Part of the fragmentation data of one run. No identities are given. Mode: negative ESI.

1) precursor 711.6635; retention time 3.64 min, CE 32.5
mass: 61.987, int: 100; mass: 59.012, int: 32; mass: 651.649, int: 20; mass: 393.393, int: 12; mass: 392.391, int: 9; mass: 603.629, int: 3; mass: 350.351, int: 3; mass: 349.347, int: 3; mass: 239.238, int: 3; mass: 619.624, int: 2

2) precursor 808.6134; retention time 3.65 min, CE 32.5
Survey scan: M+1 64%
mass: 115.919, int: 100; mass: 158.974, int: 47; mass: 100.932, int: 23; mass: 328.064, int: 5; mass: 218.911, int: 5; mass: 59.012, int: 4

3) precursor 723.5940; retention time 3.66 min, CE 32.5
mass: 59.012, int: 100; mass: 663.648, int: 35; mass: 407.408, int: 12; mass: 406.407, int: 9; mass: 393.391, int: 8; mass: 392.389, int: 8; mass: 237.222, int: 5; mass: 364.367, int: 4; mass: 263.238, int: 4; mass: 662.649, int: 4

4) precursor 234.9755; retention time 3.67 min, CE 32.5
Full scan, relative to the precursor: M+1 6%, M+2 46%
mass: 59.012, int: 100; mass: 207.952, int: 6; mass: 72.971, int: 2

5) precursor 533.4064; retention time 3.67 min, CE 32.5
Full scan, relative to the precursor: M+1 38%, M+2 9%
mass: 59.012, int: 100; mass: 473.385, int: 48; mass: 219.088, int: 10; mass: 457.356, int: 8; mass: 387.276, int: 6; mass: 69.939, int: 3; mass: 259.101, int: 3; mass: 198.236, int: 2; mass: 230.131, int: 2

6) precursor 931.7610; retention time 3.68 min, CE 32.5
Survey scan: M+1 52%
mass: 78.958, int: 100; mass: 168.042, int: 44; mass: 104.084, int: 35; mass: 94.121, int: 34

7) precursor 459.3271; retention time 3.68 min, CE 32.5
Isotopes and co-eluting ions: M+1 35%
mass: 459.327, int: 100; mass: 51.037, int: 5; mass: 122.401, int: 3; mass: 181.463, int: 3; mass: 137.439, int: 3; mass: 64.612, int: 2; mass: 59.012, int: 2; mass: 62.531, int: 2

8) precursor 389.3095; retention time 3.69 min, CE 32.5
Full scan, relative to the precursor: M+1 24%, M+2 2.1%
mass: 59.012, int: 100; mass: 91.564, int: 2

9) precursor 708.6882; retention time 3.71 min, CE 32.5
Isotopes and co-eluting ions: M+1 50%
mass: 59.012, int: 100; mass: 392.391, int: 15; mass: 648.632, int: 13; mass: 237.223, int: 4; mass: 437.159, int: 3; mass: 263.236, int: 3; mass: 499.095, int: 3; mass: 420.403, int: 3; mass: 184.187, int: 3; mass: 76.874, int: 2

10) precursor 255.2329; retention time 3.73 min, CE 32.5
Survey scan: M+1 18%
mass: 255.233, int: 100; mass: 91.568, int: 1

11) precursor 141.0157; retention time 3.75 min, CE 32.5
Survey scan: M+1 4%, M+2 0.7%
mass: 59.012, int: 100

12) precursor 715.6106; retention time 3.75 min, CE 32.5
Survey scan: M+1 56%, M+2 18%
mass: 59.012, int: 100; mass: 279.235, int: 5; mass: 124.900, int: 4; mass: 682.112, int: 4; mass: 118.886, int: 3

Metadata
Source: Homo sapiens
Acquired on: Thermo Q Exactive Orbitrap
Preparation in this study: 10 uL whole blood extracted with 90 uL cold methanol, vortexed, centrifuged. Reversed-phase C18 (Kinetex), Q Exactive Orbitrap, positive and negative modes, full MS 125-1500 m/z, top 10 data-dependent MS2.
Method: reversed-phase C18, negative mode
Extract: methanol
Material: whole blood
Clinical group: healthy control
Run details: disease state: Healthy control
Dataset: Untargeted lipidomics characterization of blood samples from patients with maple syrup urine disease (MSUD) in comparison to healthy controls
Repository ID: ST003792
